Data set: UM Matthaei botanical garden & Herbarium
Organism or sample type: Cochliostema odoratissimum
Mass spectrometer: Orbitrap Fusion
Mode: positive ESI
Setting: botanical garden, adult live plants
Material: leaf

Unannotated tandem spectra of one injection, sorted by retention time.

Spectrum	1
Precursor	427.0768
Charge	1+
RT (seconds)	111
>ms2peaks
Mz=427.0760 ab=21
Mz=321.0494 ab=39
Mz=291.0384 ab=21
Mz=279.0387 ab=52
Mz=273.0286 ab=8
Mz=265.0232 ab=13
Mz=261.0280 ab=100
Mz=243.0177 ab=18
Mz=219.0171 ab=9
Mz=201.0071 ab=12

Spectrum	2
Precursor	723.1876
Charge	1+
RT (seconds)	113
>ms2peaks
Mz=665.8181 ab=8
Mz=441.0907 ab=100
Mz=399.0804 ab=43
Mz=381.0710 ab=42
Mz=336.7444 ab=16
Mz=336.7093 ab=9
Mz=321.0473 ab=30
Mz=291.0394 ab=9
Mz=279.0397 ab=19
Mz=261.0295 ab=38

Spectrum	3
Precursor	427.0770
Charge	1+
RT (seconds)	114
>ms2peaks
Mz=427.0749 ab=15
Mz=321.0497 ab=32
Mz=291.0378 ab=16
Mz=279.0386 ab=46
Mz=273.0282 ab=10
Mz=265.0232 ab=13
Mz=261.0282 ab=100
Mz=243.0176 ab=17
Mz=219.0172 ab=13
Mz=170.9967 ab=10

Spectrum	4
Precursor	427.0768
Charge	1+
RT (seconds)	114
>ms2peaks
Mz=427.0751 ab=21
Mz=336.7492 ab=15
Mz=321.0496 ab=42
Mz=291.0392 ab=19
Mz=279.0387 ab=58
Mz=273.0284 ab=14
Mz=265.0233 ab=20
Mz=261.0281 ab=100
Mz=243.0183 ab=18
Mz=189.0077 ab=11

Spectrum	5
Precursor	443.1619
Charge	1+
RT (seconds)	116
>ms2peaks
Mz=443.1554 ab=58
Mz=397.4107 ab=3
Mz=352.1970 ab=2
Mz=331.0994 ab=3
Mz=281.1496 ab=71
Mz=281.1067 ab=100
Mz=147.0916 ab=11
Mz=138.0921 ab=3
Mz=123.0796 ab=9
Mz=122.0714 ab=67

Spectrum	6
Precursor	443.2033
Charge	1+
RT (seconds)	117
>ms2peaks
Mz=443.2045 ab=100
Mz=313.2734 ab=5
Mz=281.1496 ab=22
Mz=281.1071 ab=12
Mz=270.3137 ab=5
Mz=166.9465 ab=4
Mz=122.0715 ab=10
Mz=51.9206 ab=4

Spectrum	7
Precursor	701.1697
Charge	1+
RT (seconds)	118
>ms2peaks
Mz=701.1674 ab=42
Mz=598.5293 ab=9
Mz=539.1157 ab=100
Mz=504.7483 ab=7
Mz=377.0629 ab=8
Mz=336.7399 ab=10
Mz=336.7027 ab=14
Mz=323.9490 ab=7
Mz=311.3804 ab=7
Mz=272.0120 ab=7

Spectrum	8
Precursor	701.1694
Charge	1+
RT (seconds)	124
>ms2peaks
Mz=701.1662 ab=32
Mz=539.1160 ab=100
Mz=535.9553 ab=8
Mz=505.3522 ab=8
Mz=426.0464 ab=7
Mz=377.0621 ab=9
Mz=336.7869 ab=8
Mz=336.7215 ab=9
Mz=336.6860 ab=14
Mz=197.0356 ab=7

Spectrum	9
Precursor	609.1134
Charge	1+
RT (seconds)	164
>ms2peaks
Mz=565.1222 ab=37
Mz=514.8159 ab=6
Mz=428.1239 ab=6
Mz=373.0802 ab=100
Mz=355.1098 ab=7
Mz=355.0695 ab=85
Mz=336.8322 ab=7
Mz=336.7014 ab=13
Mz=271.0479 ab=9
Mz=237.0279 ab=6

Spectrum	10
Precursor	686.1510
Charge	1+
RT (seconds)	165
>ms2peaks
Mz=686.1466 ab=6
Mz=524.0999 ab=4
Mz=497.3044 ab=5
Mz=472.4698 ab=4
Mz=371.0424 ab=31
Mz=370.0346 ab=100
Mz=304.0012 ab=10
Mz=268.0021 ab=10
Mz=95.9530 ab=3
Mz=82.0073 ab=3

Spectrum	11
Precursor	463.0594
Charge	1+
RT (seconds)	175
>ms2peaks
Mz=463.0589 ab=3
Mz=348.9586 ab=2
Mz=336.8178 ab=2
Mz=336.7442 ab=4
Mz=336.7065 ab=4
Mz=284.2277 ab=2
Mz=265.0057 ab=23
Mz=243.0239 ab=100

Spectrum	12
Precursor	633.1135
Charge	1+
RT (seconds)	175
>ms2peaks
Mz=453.0704 ab=32
Mz=435.0600 ab=100
Mz=417.0497 ab=25
Mz=399.0392 ab=38
Mz=389.0543 ab=20
Mz=371.0430 ab=6
Mz=336.7371 ab=4
Mz=273.0279 ab=42
Mz=255.0177 ab=13
Mz=227.0235 ab=16

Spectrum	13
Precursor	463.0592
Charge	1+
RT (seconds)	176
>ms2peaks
Mz=336.7115 ab=4
Mz=304.0361 ab=2
Mz=270.8023 ab=2
Mz=265.0059 ab=24
Mz=243.0239 ab=100
Mz=110.0480 ab=2

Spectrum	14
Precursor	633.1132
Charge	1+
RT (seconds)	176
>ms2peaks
Mz=453.0695 ab=22
Mz=435.0598 ab=100
Mz=417.0501 ab=26
Mz=399.0381 ab=32
Mz=389.0529 ab=19
Mz=371.0434 ab=8
Mz=273.0277 ab=37
Mz=255.0181 ab=11
Mz=245.0340 ab=4
Mz=227.0231 ab=10

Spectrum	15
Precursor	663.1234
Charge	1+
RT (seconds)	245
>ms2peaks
Mz=663.1220 ab=18
Mz=483.0797 ab=26
Mz=441.0692 ab=21
Mz=387.0594 ab=53
Mz=369.0492 ab=100
Mz=351.0383 ab=61
Mz=311.0430 ab=22
Mz=273.0272 ab=18
Mz=255.0169 ab=18
Mz=163.0388 ab=35

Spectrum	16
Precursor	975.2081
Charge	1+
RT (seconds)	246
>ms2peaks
Mz=663.1229 ab=100
Mz=645.1119 ab=22
Mz=573.0900 ab=20
Mz=531.0789 ab=12
Mz=501.0916 ab=13
Mz=483.0817 ab=43
Mz=441.0703 ab=19
Mz=387.0585 ab=35
Mz=369.0493 ab=62
Mz=351.0382 ab=31

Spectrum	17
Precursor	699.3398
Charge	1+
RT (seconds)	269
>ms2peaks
Mz=699.3362 ab=100
Mz=587.7252 ab=7
Mz=553.3051 ab=19
Mz=537.2689 ab=12
Mz=479.2181 ab=12
Mz=476.8359 ab=7
Mz=408.1443 ab=13
Mz=407.1559 ab=9
Mz=336.6704 ab=10
Mz=129.1393 ab=16

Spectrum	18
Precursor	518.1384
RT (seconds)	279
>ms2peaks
Mz=357.0814 ab=7
Mz=356.0842 ab=100
Mz=355.0810 ab=32
Mz=340.1815 ab=30
Mz=339.1775 ab=7
Mz=296.0628 ab=16
Mz=295.0598 ab=8
Mz=208.9104 ab=5
Mz=203.0524 ab=7

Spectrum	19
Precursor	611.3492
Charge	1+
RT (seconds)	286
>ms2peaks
Mz=515.2698 ab=100
Mz=439.2173 ab=90
Mz=396.1735 ab=40
Mz=283.1512 ab=71
Mz=253.1410 ab=69
Mz=237.1093 ab=72
Mz=225.1091 ab=56
Mz=223.1303 ab=74
Mz=207.0988 ab=56
Mz=195.0988 ab=84

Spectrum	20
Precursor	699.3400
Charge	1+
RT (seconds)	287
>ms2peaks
Mz=699.3399 ab=100
Mz=553.3016 ab=77
Mz=535.2891 ab=13
Mz=508.4511 ab=7
Mz=479.2192 ab=7
Mz=325.1071 ab=15
Mz=255.1819 ab=10
Mz=207.0654 ab=9
Mz=155.1183 ab=14
Mz=147.0440 ab=18

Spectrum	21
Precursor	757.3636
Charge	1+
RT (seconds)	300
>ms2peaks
Mz=757.3609 ab=100
Mz=739.3450 ab=9
Mz=625.3177 ab=18
Mz=595.3074 ab=15
Mz=463.2652 ab=10
Mz=462.2592 ab=8
Mz=461.2474 ab=14
Mz=445.2571 ab=4
Mz=443.2414 ab=5
Mz=279.1932 ab=4

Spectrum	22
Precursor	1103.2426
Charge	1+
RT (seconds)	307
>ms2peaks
Mz=745.8135 ab=3
Mz=512.7670 ab=2
Mz=401.0738 ab=3
Mz=383.0735 ab=100
Mz=355.0656 ab=2
Mz=336.7076 ab=2
Mz=221.0422 ab=24
Mz=203.0324 ab=3
Mz=185.0210 ab=24
Mz=163.0391 ab=3

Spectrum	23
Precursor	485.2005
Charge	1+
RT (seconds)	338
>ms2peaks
Mz=485.1976 ab=100
Mz=336.7700 ab=7
Mz=336.7566 ab=8
Mz=336.7183 ab=18
Mz=317.0843 ab=64
Mz=313.2729 ab=19
Mz=192.1924 ab=8
Mz=82.8667 ab=6
Mz=81.0704 ab=6
